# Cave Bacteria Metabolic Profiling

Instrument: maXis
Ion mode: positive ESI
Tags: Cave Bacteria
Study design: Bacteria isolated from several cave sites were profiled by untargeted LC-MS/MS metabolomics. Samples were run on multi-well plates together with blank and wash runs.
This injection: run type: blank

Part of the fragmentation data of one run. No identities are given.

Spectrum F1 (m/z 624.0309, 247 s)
-----
622.0292(10000)
540.0043(1318)
477.9885(528)
558.0164(469)
-----

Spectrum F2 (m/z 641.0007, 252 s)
-----
602.0197(10000)
129.1013(4111)
561.9856(3198)
582.0176(2539)
374.0758(2107)
217.0778(2030)
201.1591(1903)
283.0826(1776)
290.0106(1752)
612.1874(1752)
299.1878(1726)
617.9354(1726)
516.8668(1700)
378.6725(1675)
224.1307(1649)
348.9022(1649)
322.8958(1625)
503.2826(1625)
-----

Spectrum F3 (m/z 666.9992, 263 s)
-----
622.0242(10000)
623.0250(2529)
428.2454(1721)
602.0329(1427)
639.9733(1412)
582.0157(1396)
336.8009(1250)
489.1131(1235)
326.1937(1118)
289.9733(1074)
349.0544(1044)
494.9914(1030)
295.1971(1014)
129.1005(985)
472.2016(985)
184.9857(956)
207.0228(941)
285.1095(941)
-----

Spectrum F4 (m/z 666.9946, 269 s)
-----
622.0274(10000)
539.9973(1616)
624.0338(1465)
511.7861(1254)
386.1939(1163)
561.2635(1163)
623.0344(1118)
386.4518(1103)
129.1063(1072)
375.7459(1057)
244.1256(1012)
426.8149(997)
471.2257(997)
150.0813(967)
199.0641(967)
146.0638(952)
482.1708(936)
503.0504(936)
-----

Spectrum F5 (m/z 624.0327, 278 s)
-----
622.0292(10000)
540.0044(1102)
558.0146(431)
477.9878(423)
-----

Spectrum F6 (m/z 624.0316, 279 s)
-----
622.0291(10000)
540.0043(1102)
477.9882(545)
558.0147(401)
-----

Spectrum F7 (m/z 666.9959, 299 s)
-----
622.0259(10000)
622.1385(1184)
623.0335(1118)
477.1731(1006)
648.8334(838)
539.9981(815)
514.7313(771)
149.0579(749)
182.0854(749)
445.1129(737)
230.8702(726)
263.0753(726)
482.0530(693)
404.2199(659)
372.9692(637)
305.0300(626)
233.1228(615)
296.8475(615)
-----

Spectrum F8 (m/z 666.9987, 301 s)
-----
622.0267(10000)
623.0309(2040)
540.0016(1525)
404.1919(931)
638.9678(919)
602.0205(875)
597.2689(852)
419.0237(762)
341.2587(751)
231.1965(740)
378.0227(740)
491.3187(740)
343.0235(718)
444.9577(718)
249.0869(695)
233.1197(673)
266.1598(662)
428.9613(662)
-----

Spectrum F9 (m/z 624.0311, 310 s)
-----
622.0290(10000)
540.0050(1307)
477.9884(492)
-----

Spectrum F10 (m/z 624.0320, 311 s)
-----
622.0289(10000)
540.0043(1116)
477.9869(503)
558.0148(466)
-----

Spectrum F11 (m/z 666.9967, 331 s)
-----
622.0268(10000)
540.0010(1322)
623.0325(1226)
265.1134(833)
583.7349(822)
298.1297(809)
491.0368(786)
494.0056(750)
457.9870(738)
120.0830(726)
498.9795(726)
356.1272(714)
357.1407(703)
548.5604(703)
179.0937(690)
291.9398(690)
268.9788(679)
371.9603(679)
-----

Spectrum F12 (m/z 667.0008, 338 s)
-----
622.0275(10000)
313.1794(1555)
300.1064(1299)
540.0019(1196)
623.0355(1179)
450.1468(1162)
434.7360(1128)
535.7218(1128)
254.0714(1111)
315.1983(1111)
115.0848(1094)
318.0739(1077)
470.0140(1077)
501.2776(1077)
373.9564(1042)
192.9365(1025)
313.0001(1025)
259.1021(1008)
-----

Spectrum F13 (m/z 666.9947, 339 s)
-----
622.0240(10000)
623.0304(1730)
324.1041(1367)
191.0801(1315)
227.0684(1281)
134.0477(1246)
344.1694(1194)
612.2758(1194)
337.1183(1142)
233.1275(1124)
371.1940(1124)
496.2481(1107)
458.7104(1090)
334.9685(1072)
399.1525(1072)
621.2800(1072)
528.4590(1055)
341.2440(1038)
-----

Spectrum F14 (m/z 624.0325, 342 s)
-----
622.0288(10000)
540.0048(1305)
477.9874(552)
-----

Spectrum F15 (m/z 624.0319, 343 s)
-----
622.0290(10000)
540.0048(1224)
477.9886(553)
558.0140(443)
-----

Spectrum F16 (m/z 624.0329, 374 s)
-----
622.0286(10000)
540.0044(1414)
477.9891(703)
558.0140(462)
-----

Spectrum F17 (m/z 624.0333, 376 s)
-----
622.0289(10000)
540.0048(1329)
477.9885(601)
558.0155(572)
393.9697(419)
475.9922(410)
-----

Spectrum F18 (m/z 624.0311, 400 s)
-----
622.0284(10000)
540.0053(1388)
477.9882(653)
558.0146(517)
-----

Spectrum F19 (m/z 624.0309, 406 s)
-----
622.0284(10000)
540.0035(1161)
477.9877(460)
-----

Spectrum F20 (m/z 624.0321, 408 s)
-----
622.0287(10000)
540.0040(1401)
477.9881(534)
-----

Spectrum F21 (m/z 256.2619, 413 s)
-----
256.2615(10000)
183.1196(2173)
161.1320(1483)
109.1023(1362)
219.2063(1293)
131.0895(1172)
225.7525(1155)
121.1025(1138)
158.1539(1086)
165.0708(1035)
227.0685(1035)
217.1979(1000)
211.1069(983)
130.1214(966)
131.0663(966)
254.2490(966)
100.1084(948)
186.1824(948)
-----

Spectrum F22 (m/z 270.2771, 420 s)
-----
258.1962(10000)
270.2811(8276)
201.1610(4426)
135.0800(3787)
188.1198(3191)
145.0991(2979)
163.1103(2788)
187.1073(2319)
111.0789(2213)
173.1338(2128)
215.1425(2107)
109.0987(1958)
169.0991(1787)
191.1682(1744)
158.1484(1702)
177.1563(1595)
133.0652(1575)
55.9605(1553)
-----

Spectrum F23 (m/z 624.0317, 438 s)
-----
622.0294(10000)
540.0056(1376)
477.9886(715)
558.0156(587)
475.9937(467)
-----

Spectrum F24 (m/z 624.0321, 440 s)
-----
622.0288(10000)
540.0050(1360)
477.9893(583)
558.0164(520)
393.9703(506)
475.9919(420)
455.9865(417)
-----

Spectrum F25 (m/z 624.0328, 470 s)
-----
622.0295(10000)
540.0051(1218)
558.0156(519)
477.9890(508)
-----

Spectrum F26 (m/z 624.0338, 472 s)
-----
622.0292(10000)
540.0052(1326)
477.9888(655)
558.0157(473)
-----

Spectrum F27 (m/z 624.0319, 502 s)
-----
622.0287(10000)
540.0046(1279)
477.9879(481)
558.0139(443)
-----

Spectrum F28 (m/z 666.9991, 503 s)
-----
622.0262(10000)
540.0071(3081)
623.0330(3027)
602.0239(2108)
582.0118(1477)
337.6993(1351)
423.7371(1351)
449.2243(1316)
159.0939(1298)
228.1123(1279)
536.7536(1279)
437.9088(1243)
197.1424(1225)
199.1093(1225)
475.9848(1207)
600.4413(1207)
602.1424(1207)
500.8067(1189)
-----

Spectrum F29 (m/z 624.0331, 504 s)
-----
622.0287(10000)
540.0048(1201)
477.9883(542)
558.0154(434)
-----

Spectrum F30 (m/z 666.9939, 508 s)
-----
622.0266(10000)
623.0334(2142)
270.9746(1257)
356.3189(1180)
247.7556(1133)
450.8688(1118)
129.1008(1102)
319.0712(1087)
476.9739(1087)
535.2486(1071)
100.9914(1056)
408.7569(1056)
181.0571(1025)
354.9432(1025)
558.8322(1025)
536.8409(1010)
542.0764(1010)
571.3585(1010)
-----

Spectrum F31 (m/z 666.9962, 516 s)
-----
622.0258(10000)
540.0060(2832)
623.0350(2350)
533.9479(1326)
588.1765(1160)
535.3727(1115)
309.9763(1099)
333.3192(1069)
429.1099(1039)
501.1224(1039)
424.8916(1024)
516.9936(1024)
656.1204(1024)
375.2225(1009)
281.9368(994)
622.1265(994)
456.2619(979)
542.0161(979)
-----

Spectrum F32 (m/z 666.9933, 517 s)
-----
622.0235(10000)
540.0029(1126)
475.9958(1102)
623.0321(1089)
624.0611(956)
429.0811(920)
353.6523(908)
103.9897(859)
132.0856(859)
455.2223(859)
282.1838(823)
296.1940(823)
602.0249(811)
250.0889(799)
120.0788(787)
229.1611(787)
427.9992(787)
342.9281(775)
-----

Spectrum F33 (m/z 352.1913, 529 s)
-----
285.0878(10000)
267.0774(4258)
211.0132(2505)
311.0610(2485)
223.0179(2004)
281.0569(2004)
184.9994(1985)
329.0767(1888)
196.0248(1772)
329.1698(1735)
332.1336(1619)
195.0204(1542)
209.0007(1522)
167.0338(1465)
141.1501(1426)
240.1003(1426)
327.2180(1406)
236.9475(1387)
-----

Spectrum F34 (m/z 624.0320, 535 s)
-----
622.0286(10000)
540.0043(1211)
477.9877(533)
-----

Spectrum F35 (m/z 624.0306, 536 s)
-----
622.0290(10000)
540.0038(1168)
477.9878(403)
-----

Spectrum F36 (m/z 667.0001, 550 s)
-----
622.0263(10000)
623.0337(1439)
478.0042(1338)
331.9596(1016)
413.0075(714)
155.0903(704)
436.7030(704)
455.9137(694)
540.0060(634)
159.1164(624)
413.9709(624)
353.1740(614)
271.2462(604)
349.9092(594)
578.6748(594)
493.0918(583)
563.9561(583)
623.1160(583)
-----

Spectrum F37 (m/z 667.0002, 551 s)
-----
622.0254(10000)
623.0266(1840)
602.0367(1187)
540.0076(1147)
457.9754(974)
462.1656(974)
476.0047(933)
292.0418(906)
264.8709(867)
268.9268(867)
335.1688(867)
479.6516(826)
322.8601(814)
495.8456(814)
262.9883(800)
325.9821(800)
541.0261(787)
314.9410(773)
-----

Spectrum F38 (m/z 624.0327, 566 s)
-----
622.0289(10000)
540.0040(1196)
477.9880(500)
-----

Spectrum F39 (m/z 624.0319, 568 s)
-----
622.0289(10000)
540.0049(1152)
477.9877(504)
558.0147(495)
-----

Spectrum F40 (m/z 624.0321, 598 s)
-----
622.0296(10000)
540.0056(1151)
477.9882(502)
558.0148(474)
393.9687(416)
-----

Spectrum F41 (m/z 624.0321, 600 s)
-----
622.0287(10000)
540.0056(1292)
477.9890(498)
-----

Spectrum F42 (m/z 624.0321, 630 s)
-----
622.0291(10000)
540.0045(1248)
477.9876(595)
558.0140(443)
-----

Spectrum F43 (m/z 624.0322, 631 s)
-----
622.0295(10000)
540.0048(1243)
477.9881(487)
558.0151(425)
-----

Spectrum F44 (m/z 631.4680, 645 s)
-----
327.2272(10000)
328.2288(1992)
329.2429(1957)
351.2480(1420)
321.2349(1310)
155.0160(855)
325.2120(773)
541.4514(773)
179.9727(737)
401.2164(664)
240.2264(637)
191.0609(628)
407.2951(628)
120.1092(610)
513.3615(610)
121.0653(591)
323.9074(591)
294.0664(564)
-----

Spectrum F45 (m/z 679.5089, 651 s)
-----
351.2491(10000)
352.2522(2499)
305.2444(1345)
353.2542(494)
-----

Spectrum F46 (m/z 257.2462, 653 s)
-----
129.0714(10000)
140.1151(7429)
111.0836(6951)
107.0832(6665)
95.0901(6478)
167.0768(6478)
199.1062(6286)
195.1128(6192)
183.0900(6094)
158.1149(5906)
171.1210(5906)
213.1188(5808)
122.0690(5621)
135.1205(5621)
97.0611(5522)
145.0997(5429)
148.1081(5429)
143.0822(5335)
-----

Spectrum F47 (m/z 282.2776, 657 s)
-----
134.0965(10000)
171.0792(8655)
225.1642(8432)
150.0267(8055)
105.0679(7537)
201.1217(7310)
201.1676(7014)
198.2294(6491)
159.1172(6268)
93.0701(6191)
149.0216(6191)
149.0959(5895)
135.0962(5819)
163.1439(5596)
213.1284(5596)
215.1419(5373)
171.1263(5296)
173.1298(5223)
-----

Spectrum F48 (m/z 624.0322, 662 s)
-----
622.0286(10000)
540.0048(1434)
477.9879(629)
558.0147(431)
-----

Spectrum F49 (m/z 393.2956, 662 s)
-----
149.0228(10000)
150.0260(1278)
393.2957(742)
303.2244(735)
167.0340(681)
379.2571(627)
211.1042(609)
121.0282(573)
211.1475(548)
367.2452(452)
349.2368(434)
134.0950(428)
317.1215(416)
282.1937(410)
148.0914(404)
-----

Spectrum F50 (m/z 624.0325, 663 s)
-----
622.0294(10000)
540.0049(1512)
477.9888(603)
558.0152(468)
-----

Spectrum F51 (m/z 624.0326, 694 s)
-----
622.0292(10000)
540.0045(1387)
477.9885(663)
558.0151(589)
-----

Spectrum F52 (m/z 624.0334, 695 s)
-----
622.0294(10000)
540.0049(1595)
477.9883(707)
558.0159(595)
475.9936(421)
-----

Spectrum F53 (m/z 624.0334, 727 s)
-----
622.0295(10000)
540.0049(1334)
477.9890(539)
558.0146(443)
393.9699(431)
-----

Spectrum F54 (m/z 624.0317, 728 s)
-----
622.0289(10000)
540.0045(1345)
477.9877(511)
558.0162(450)
-----

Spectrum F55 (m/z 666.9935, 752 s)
-----
622.0281(10000)
623.0277(3076)
602.0265(2338)
624.0165(1476)
229.1159(1388)
270.2356(1354)
232.1103(1318)
436.4746(1300)
625.2800(1300)
110.0741(1283)
199.1232(1283)
365.0617(1266)
457.5450(1266)
519.9971(1248)
356.9531(1230)
340.2411(1213)
214.9860(1160)
230.1189(1125)
-----

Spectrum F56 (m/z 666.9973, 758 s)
-----
622.0273(10000)
623.0365(1610)
602.0264(1575)
247.8150(1521)
444.5346(1521)
331.8328(1342)
470.9845(1342)
469.8605(1306)
183.0793(1270)
547.6346(1270)
176.1111(1252)
198.1398(1234)
246.1718(1234)
364.4011(1234)
496.9748(1234)
377.7216(1216)
431.0019(1216)
481.2201(1199)
-----

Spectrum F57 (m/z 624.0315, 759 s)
-----
622.0291(10000)
540.0052(1278)
477.9883(568)
-----

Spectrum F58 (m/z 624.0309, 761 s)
-----
622.0284(10000)
540.0047(1073)
477.9879(455)
-----

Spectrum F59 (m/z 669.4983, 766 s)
-----
622.0275(10000)
245.9318(2505)
558.0232(2384)
602.0181(2312)
623.0285(2239)
364.0750(1776)
435.9848(1678)
632.7482(1678)
338.1157(1630)
175.1707(1582)
489.1187(1582)
541.9930(1582)
157.1368(1558)
210.9222(1533)
364.9251(1533)
110.0700(1509)
154.0721(1509)
183.1466(1509)
-----

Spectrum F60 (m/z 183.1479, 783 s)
-----
97.9684(10000)
113.9648(3999)
100.9329(2089)
128.9383(1610)
98.9594(1451)
141.9566(1398)
149.0411(1381)
108.0419(1362)
101.9345(1310)
162.9073(1310)
127.8900(1274)
123.0903(1221)
98.9739(1115)
137.9636(1097)
131.9714(1044)
115.0594(1027)
120.0396(1027)
98.0586(1009)
-----
